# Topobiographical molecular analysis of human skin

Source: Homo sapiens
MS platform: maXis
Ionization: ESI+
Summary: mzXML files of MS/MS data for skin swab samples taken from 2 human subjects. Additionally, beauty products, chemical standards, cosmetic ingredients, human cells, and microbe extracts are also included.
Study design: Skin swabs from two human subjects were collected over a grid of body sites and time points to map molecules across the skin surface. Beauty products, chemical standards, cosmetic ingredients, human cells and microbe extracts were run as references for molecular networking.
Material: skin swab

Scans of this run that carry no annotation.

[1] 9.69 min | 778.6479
133.0887;4
227.2002;54
228.2044;15
255.2320;90
256.2363;11
283.2629;85
284.2673;16
285.2719;4
311.2939;67
312.2977;15
313.3008;6
417.3248;5
612.5100;5
655.5463;13
761.6136;38
762.6168;27
763.6134;7
778.6397;100

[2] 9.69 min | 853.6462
227.2010;10
233.1769;6
255.2328;8
256.2363;13
283.2640;13
309.2868;7
310.2833;14
311.2900;7
312.3089;7
571.3690;8
783.5911;9
832.6583;7
849.9166;7
850.1292;6
850.6978;31
851.6968;20
852.1185;8
853.6400;100

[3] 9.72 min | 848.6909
122.1137;6
227.1960;6
255.2314;100
256.2330;11
283.2668;7
309.2773;66
310.2815;20
311.2876;16
337.3093;7
417.3215;5
571.3896;5
725.5958;5
831.6628;16
832.6555;8
844.5970;8
845.6041;6
846.6069;10
848.6833;48

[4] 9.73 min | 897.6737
109.1026;4
117.0850;3
173.1521;3
215.1421;4
255.2327;11
256.2359;6
284.2208;3
309.2771;10
311.2940;4
366.3029;4
377.2123;3
615.3976;5
615.4574;4
877.6843;4
893.7094;10
894.7185;9
895.7129;3
897.6619;100

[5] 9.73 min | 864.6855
171.1366;14
172.1450;4
199.1696;27
227.2002;100
227.2314;5
228.2043;12
229.2047;7
255.2304;7
256.2350;6
283.2639;16
308.2721;5
309.2817;6
311.2957;27
604.4636;5
849.6816;6
862.1153;5
862.5950;8
864.6758;50

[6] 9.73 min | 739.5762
227.1958;5
228.2101;4
255.2308;9
264.1523;5
283.2580;3
284.2649;4
303.2486;5
311.2881;4
511.3803;5
612.5311;5
737.6135;4
738.0374;5
739.5690;100

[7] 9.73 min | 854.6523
111.1389;27
231.1049;25
243.1789;29
255.2319;86
283.2615;100
284.2744;41
309.2812;30
310.2801;48
311.2892;38
518.4221;26
571.4075;43
643.4111;32
833.6825;27
850.6962;52
851.2814;30
851.6899;76
852.5892;57
852.9332;37

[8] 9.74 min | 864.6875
171.1371;35
172.1427;6
199.1687;25
200.1685;4
227.2012;89
228.2029;17
255.2327;7
256.2380;3
283.2634;17
284.2666;3
311.2940;17
312.3008;4
497.0319;4
515.3997;4
847.6609;4
849.6663;4
861.2424;3
864.6777;100

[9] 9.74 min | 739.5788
175.9521;5
221.1380;5
227.2074;11
255.2303;5
256.2377;5
284.2609;10
343.7505;7
407.7552;7
423.4030;6
451.4122;6
463.2401;6
511.3571;5
569.5021;7
582.3460;6
615.5608;5
737.5246;6
738.0641;7
739.5679;100

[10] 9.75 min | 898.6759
255.2310;8
256.2395;7
273.1689;5
283.2666;4
307.2724;4
309.2888;6
321.1839;5
371.3159;4
615.4102;11
639.5055;4
698.6255;6
754.8593;5
842.5460;5
861.0965;4
889.6361;4
894.7195;8
896.7446;6
898.6688;100

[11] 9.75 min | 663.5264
95.0871;67
133.0818;58
199.1580;73
208.9237;61
227.2039;100
273.2479;52
309.2757;42
311.3000;45
338.3130;58
385.1304;61
389.1866;45
547.3560;67
661.5681;61

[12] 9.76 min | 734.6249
227.1979;70
228.2044;24
236.1552;10
255.2311;100
256.2357;14
283.2639;71
284.2685;20
311.2920;55
312.2966;15
401.3253;13
435.2957;11
567.4993;11
567.5393;10
602.7194;10
611.5358;11
717.5911;18
718.5861;25
732.5486;12

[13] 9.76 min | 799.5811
123.1175;39
195.1243;39
255.2252;38
260.0804;38
284.2708;39
309.2803;82
310.2809;71
311.2979;100
312.2994;55
333.1982;39
363.9093;46
549.9263;46
659.4351;41
674.1349;43
732.6455;39
790.2029;41
796.5595;73
797.5867;46

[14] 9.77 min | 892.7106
135.1193;6
199.1738;8
227.2013;7
255.2327;83
256.2358;17
309.2786;95
310.2806;9
311.2921;16
485.4077;7
541.2609;7
720.6035;7
760.8191;8
875.6721;21
876.7097;10
877.6900;8
889.6038;7
890.2466;7
892.7085;100

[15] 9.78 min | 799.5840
155.0682;30
199.1664;39
247.2478;31
255.2331;47
283.2637;31
285.8217;35
298.6853;31
309.2788;100
312.2992;30
365.2837;32
405.1458;43
464.1519;30
523.4860;32
554.7250;32
653.0150;31
725.4846;35
727.4030;30
796.5493;31

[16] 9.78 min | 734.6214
227.1384;10
227.2006;90
228.2079;13
255.2307;94
256.2361;11
283.2637;100
284.2638;23
311.2949;67
312.3046;27
327.2516;10
336.9030;14
344.2335;10
611.5240;19
717.5845;32
718.5852;21
722.9485;10
732.4789;10
734.6195;22

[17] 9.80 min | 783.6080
227.1988;99
228.2025;59
255.2296;92
256.2378;42
271.2365;29
283.2636;91
284.2634;74
309.2773;38
312.2971;50
499.3241;47
527.3606;55
555.3789;66
583.4207;35
584.4136;39
763.6217;48
764.6235;38
779.6432;100
780.6477;82

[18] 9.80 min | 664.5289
180.1433;87
227.1891;91
228.2019;78
259.9199;91
263.1963;100
309.2848;74
327.9133;87
336.9171;100
376.1930;83
389.1751;100
412.2312;83
489.8547;100
495.2289;87
525.8079;91
552.9465;87
559.8448;96
656.8892;70
660.5675;78

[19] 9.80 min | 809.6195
226.9524;4
255.2322;9
256.2356;6
259.2504;4
283.2605;11
285.1260;3
309.2763;5
311.2932;8
312.2980;6
411.9487;4
528.3562;3
761.5975;4
789.6387;7
805.6587;4
806.6633;23
807.6740;21
808.0865;5
809.6124;100

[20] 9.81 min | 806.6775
227.1987;32
236.2375;12
243.9480;11
255.2314;90
256.2312;13
283.2611;24
309.2779;100
310.2822;32
311.2930;35
312.2869;20
357.0880;14
367.2009;14
505.3409;12
581.3868;15
681.5865;11
787.6248;28
788.6266;13
804.6537;60

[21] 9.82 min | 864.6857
171.1382;15
172.1405;5
199.1687;7
200.1732;2
215.1669;2
227.2011;100
228.2050;16
229.2030;2
255.2328;11
311.2937;3
848.6669;2
861.6246;2
861.9077;3
864.6766;96

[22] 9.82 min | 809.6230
227.1971;17
255.2313;76
257.2443;17
283.2541;26
309.2835;33
310.2802;28
311.2939;28
374.2986;21
405.1499;26
537.4933;20
581.0992;16
581.4009;21
656.9737;18
776.4013;16
805.6628;34
806.6683;100
807.6229;24
807.6723;50

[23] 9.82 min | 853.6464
137.1353;2
255.2322;7
256.2349;5
257.2404;2
283.2643;4
309.2773;7
310.2771;5
311.2904;2
312.2967;3
540.3826;2
563.6199;2
571.3768;4
572.3812;3
833.6465;2
849.6907;10
850.6851;7
851.6932;4
853.6371;100

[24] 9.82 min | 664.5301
107.9779;49
251.0450;33
259.9208;37
311.2952;100
326.8849;40
389.1890;28
399.2528;40
429.2939;33
430.9143;39
549.3532;37
578.9877;35
631.1468;39
645.6135;37
662.4487;32

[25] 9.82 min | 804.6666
158.9595;11
255.2330;82
256.2386;23
283.2641;14
287.9735;11
309.2786;100
310.2845;34
311.2987;13
312.2933;14
330.2725;13
427.3445;21
721.0255;10
739.5664;15
787.6334;34
788.6259;17
801.5724;15
802.6005;12
804.6557;35

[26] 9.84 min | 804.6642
105.0684;7
255.2304;100
256.2366;31
283.2625;8
284.2644;8
309.2757;99
310.2827;28
311.2946;13
399.1736;7
415.3703;7
471.3692;9
586.7398;7
787.6270;19
788.6348;12
789.6247;7
789.6871;7
801.5825;8
802.5576;7

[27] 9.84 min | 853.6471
255.2324;9
256.2331;4
309.2794;6
310.2841;5
311.2926;4
337.3139;3
447.9007;2
521.4731;2
571.3821;2
586.8987;2
625.4286;3
626.4304;2
783.5950;2
832.6750;2
849.6854;6
850.6849;7
852.1323;2
853.6371;100

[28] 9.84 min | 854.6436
112.0125;3
223.9765;3
255.2335;5
309.2829;5
310.2831;4
311.2917;7
312.3065;3
341.1716;3
481.2560;3
571.3891;5
572.3710;3
599.4007;3
625.4280;12
850.2914;3
850.6832;7
852.8790;3
852.9233;6
854.6396;100

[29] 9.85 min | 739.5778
182.0941;2
199.1300;1
210.8767;1
227.1996;3
228.2039;2
255.2346;2
281.9461;2
310.2755;1
311.2893;2
482.3206;1
483.2729;1
511.3483;2
620.3748;2
656.4390;2
673.8825;1
736.2290;2
736.6212;2
739.5688;100

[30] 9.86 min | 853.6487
255.2314;9
256.2332;5
283.2654;4
309.2809;8
310.2837;7
311.2958;7
312.2909;3
371.0938;2
571.3851;3
625.4283;2
626.4397;2
769.7184;3
832.6472;2
833.6599;4
849.6871;6
850.6936;6
852.1393;3
853.6364;100

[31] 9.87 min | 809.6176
227.1962;3
255.2320;4
256.2332;4
259.9140;2
283.2678;3
299.2597;2
309.2750;4
310.2788;3
311.2945;3
346.7826;3
389.1739;2
527.3671;3
581.4033;4
584.1182;2
805.6653;4
806.6637;4
807.6711;4
809.6108;100

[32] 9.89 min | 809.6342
124.0813;64
124.9354;56
182.0941;53
249.1515;67
255.2371;89
265.1697;61
283.2560;81
295.6898;64
309.2826;100
312.3100;61
329.2365;69
405.1621;64
488.6858;64
761.3573;56
792.2814;75
805.6589;78
807.5721;86
807.6725;61

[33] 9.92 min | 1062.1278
98.0705;5
112.0860;17
141.1137;100
142.1190;12
208.9008;6
236.0454;6
251.9373;5
283.2964;6
294.9213;5
370.8002;5
380.8895;6
400.9034;5
583.5944;6
662.2281;6
704.5660;6
